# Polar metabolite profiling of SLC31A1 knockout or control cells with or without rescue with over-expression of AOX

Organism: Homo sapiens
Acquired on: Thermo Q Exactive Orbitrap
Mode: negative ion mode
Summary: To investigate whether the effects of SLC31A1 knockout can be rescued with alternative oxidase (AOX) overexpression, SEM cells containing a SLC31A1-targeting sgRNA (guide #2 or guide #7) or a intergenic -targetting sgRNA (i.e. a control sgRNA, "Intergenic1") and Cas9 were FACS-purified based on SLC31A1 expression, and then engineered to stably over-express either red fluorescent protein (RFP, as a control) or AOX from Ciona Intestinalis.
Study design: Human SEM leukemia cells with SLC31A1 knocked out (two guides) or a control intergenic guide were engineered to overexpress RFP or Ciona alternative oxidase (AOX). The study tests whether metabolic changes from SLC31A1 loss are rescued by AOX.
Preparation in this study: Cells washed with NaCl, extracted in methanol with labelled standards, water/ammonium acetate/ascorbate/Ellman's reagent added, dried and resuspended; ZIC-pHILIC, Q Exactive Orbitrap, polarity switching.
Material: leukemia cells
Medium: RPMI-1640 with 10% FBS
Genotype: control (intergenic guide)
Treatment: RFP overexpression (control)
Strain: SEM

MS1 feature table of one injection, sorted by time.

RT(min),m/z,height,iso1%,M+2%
14.16,205.095,7.4e4,-,-
14.19,257.982,3.2e5,-,-
14.19,445.063,1.1e5,-,-
14.26,417.068,1.6e5,-,-
14.37,194.906,2.9e5,-,-
14.37,272.883,8.2e4,-,-
14.39,507.063,1.3e5,20,-
14.44,257.982,1.5e5,-,-
14.50,198.955,1.1e5,-,-
14.52,373.042,9.9e4,-,-
14.57,254.982,9.2e4,-,-
14.59,257.982,1.2e5,-,-
14.62,258.921,1.8e5,-,-
14.65,177.031,8.0e4,-,-
14.65,322.981,8.0e4,20,-
14.68,128.035,1.0e6,-,-
14.70,366.971,1.0e5,-,-
14.70,168.984,8.6e4,-,-
14.72,257.982,7.4e4,-,-
14.73,213.982,3.0e5,10,-
14.75,444.948,1.0e5,-,-
14.75,378.989,7.7e4,18,-
14.78,275.041,1.5e5,-,-
14.86,80.965,7.1e5,-,-
14.86,238.892,7.7e4,-,-
14.94,306.986,7.2e5,-,-
14.94,257.982,4.8e5,-,-
14.94,259.985,1.0e5,-,-
14.94,377.037,7.1e4,26,-
14.96,289.057,7.6e4,-,-
14.99,503.049,1.2e5,21,-
15.07,127.004,5.4e5,-,-
15.09,335.008,1.1e5,18,-
15.09,382.966,1.1e5,15,-
15.09,141.002,1.5e5,-,-
15.09,228.999,1.4e5,-,-
15.14,479.069,1.2e5,-,-
15.27,257.982,1.0e5,-,-
15.40,91.022,4.6e5,-,-
15.50,363.978,1.6e5,14,-
15.50,127.004,4.9e5,-,-
15.53,91.022,4.3e5,-,-
15.53,96.970,3.8e5,-,-
15.71,96.970,3.6e5,-,-
15.76,381.988,8.3e4,-,-
15.82,91.022,4.2e5,-,-
15.86,406.903,1.3e5,-,-
15.99,533.059,7.8e4,-,-
16.07,135.945,9.4e4,-,-
16.13,127.004,4.6e5,-,-
16.13,96.970,3.9e5,-,-
16.13,232.925,1.0e5,-,-
16.15,91.022,4.4e5,-,-
16.15,166.055,1.1e5,-,-
16.15,119.035,8.5e4,-,-
16.20,128.035,1.0e6,-,-
16.20,172.958,7.3e5,-,-
16.20,96.977,1.1e5,-,-
16.23,154.948,2.9e5,-,-
16.26,173.958,8.2e4,-,-
16.28,80.965,6.4e5,-,-
16.36,80.965,5.5e5,-,-
16.39,314.886,1.0e5,-,-
16.39,298.914,8.2e4,-,-
16.41,357.011,7.6e4,-,-
16.49,250.948,1.6e5,-,-
16.57,127.004,4.1e5,-,-
16.57,328.926,2.0e5,-,-
16.59,91.022,4.4e5,4,-
16.62,80.965,5.8e5,-,-
16.62,89.024,4.9e5,-,-
16.62,96.970,3.7e5,-,-
16.67,128.035,8.5e5,-,-
16.67,127.004,4.1e5,-,-
16.80,91.022,4.6e5,-,-
16.90,96.970,3.4e5,-,-
16.93,128.036,8.5e5,-,-
16.93,127.004,4.4e5,-,-
17.06,91.022,4.3e5,-,-
17.24,127.004,4.1e5,-,-
17.24,96.970,3.0e5,-,-
17.27,89.024,4.8e5,-,-
17.27,365.994,1.1e5,-,-
17.37,172.971,1.2e5,-,-
17.40,94.993,2.6e5,-,-
17.42,254.919,1.1e5,-,-
17.42,180.958,9.9e4,-,-
17.42,246.930,9.2e4,-,-
17.45,154.960,9.8e4,-,-
17.45,204.914,9.7e4,-,-
17.47,244.906,1.1e5,-,-
17.47,310.878,8.5e4,-,-
17.50,128.035,8.8e5,-,-
17.50,96.970,3.0e5,-,-
17.50,350.871,7.4e4,-,-
17.52,99.009,4.8e5,-,-
17.52,110.025,2.7e5,-,-
17.55,120.972,1.1e5,-,-
17.58,129.019,9.1e5,-,-
17.60,80.012,9.2e5,-,-
17.60,88.004,2.8e5,-,-
17.63,82.974,1.6e5,-,-
17.63,732.430,9.8e4,-,-
17.65,129.031,1.6e5,-,-
17.65,185.112,1.0e5,-,-
17.68,966.019,1.9e5,-,-
17.68,825.065,1.2e5,-,-
17.68,91.639,9.5e4,-,-
17.68,228.014,7.2e4,-,-
17.70,944.029,1.4e5,-,-
17.70,119.035,1.0e5,-,-
17.70,103.028,8.7e4,-,-
17.73,138.020,1.4e6,-,-
17.73,226.018,1.3e6,12,-
17.73,162.953,4.7e5,-,-
17.73,792.747,1.3e5,-,-
17.73,564.793,1.0e5,-,-
17.73,310.878,1.0e5,-,-
17.73,205.974,9.8e4,-,-
17.73,74.962,7.9e4,-,-
17.75,82.975,6.7e5,-,-
17.75,162.967,4.4e5,-,-
17.75,182.923,2.7e5,-,-
17.75,163.015,2.4e5,-,-
17.75,91.638,2.0e5,-,-
17.75,123.004,1.1e5,-,-
17.75,335.931,9.4e4,-,-
17.75,73.978,7.7e4,-,-
17.77,270.960,7.6e4,-,-
17.77,767.752,2.2e5,-,-
17.77,229.024,1.4e5,-,-
17.77,305.920,1.1e5,-,-
17.77,246.981,1.1e5,-,-
17.77,87.045,1.0e5,-,-
17.79,246.898,5.2e5,-,-
17.80,683.444,6.4e5,-,-
17.80,392.856,3.9e5,-,-
17.80,124.972,3.6e5,-,-
17.80,248.895,2.3e5,-,-
17.80,122.972,2.3e5,-,-
17.80,458.827,2.0e5,-,-
17.80,84.991,1.6e5,-,-
17.80,387.879,1.5e5,-,-
17.80,315.902,1.5e5,-,-
17.80,527.331,1.5e5,-,-
17.80,171.139,1.3e5,-,-
17.80,608.792,1.3e5,-,-
17.80,394.853,1.1e5,-,-
17.80,222.916,7.4e4,-,-
17.82,206.950,1.2e6,-,-
17.82,296.920,9.4e5,-,-
17.82,825.734,9.3e5,-,-
17.82,767.419,7.1e5,-,-
17.82,180.926,5.6e5,-,-
17.82,124.002,5.4e5,-,-
17.82,352.863,4.8e5,-,-
17.82,270.929,4.6e5,-,-
17.82,294.921,3.3e5,-,-
17.82,270.962,2.5e5,-,-
17.82,288.888,2.1e5,-,-
17.82,645.294,1.7e5,-,-
17.82,378.887,1.7e5,-,-
17.82,103.413,1.7e5,-,-
17.82,587.853,1.4e5,-,-
17.82,402.373,1.4e5,-,-
17.82,73.978,1.4e5,-,-
17.82,354.860,1.4e5,-,-
17.82,285.990,1.1e5,-,-
17.82,354.893,1.1e5,-,-
17.82,83.726,1.0e5,-,-
17.82,82.087,1.0e5,-,-
17.82,363.887,9.8e4,-,-
17.82,481.857,8.2e4,-,-
17.82,228.970,7.4e4,-,-
17.84,383.889,1.3e5,-,-
17.84,699.778,9.5e4,-,-
17.85,277.925,1.2e6,-,-
17.85,465.856,9.0e5,9,-
17.85,343.897,6.4e5,-,-
17.85,228.923,5.4e5,-,-
17.85,803.074,4.0e5,-,-
17.85,706.785,3.6e5,-,-
17.85,692.786,3.3e5,-,-
17.85,127.004,3.0e5,-,-
17.85,168.962,2.2e5,-,-
17.85,966.017,1.9e5,-,-
17.85,441.895,1.6e5,-,-
17.85,417.903,1.5e5,-,-
17.85,70.313,1.4e5,-,-
17.85,350.929,9.4e4,-,-
17.87,399.885,1.5e6,-,-
17.87,244.963,4.4e5,-,-
17.87,294.870,2.0e5,-,-
17.87,228.951,1.9e5,-,-
17.87,334.930,1.8e5,-,-
17.87,574.821,1.4e5,-,-
17.87,377.910,1.4e5,-,-
17.87,498.819,1.3e5,-,-
17.87,600.817,1.2e5,-,-
17.87,294.932,1.2e5,-,-
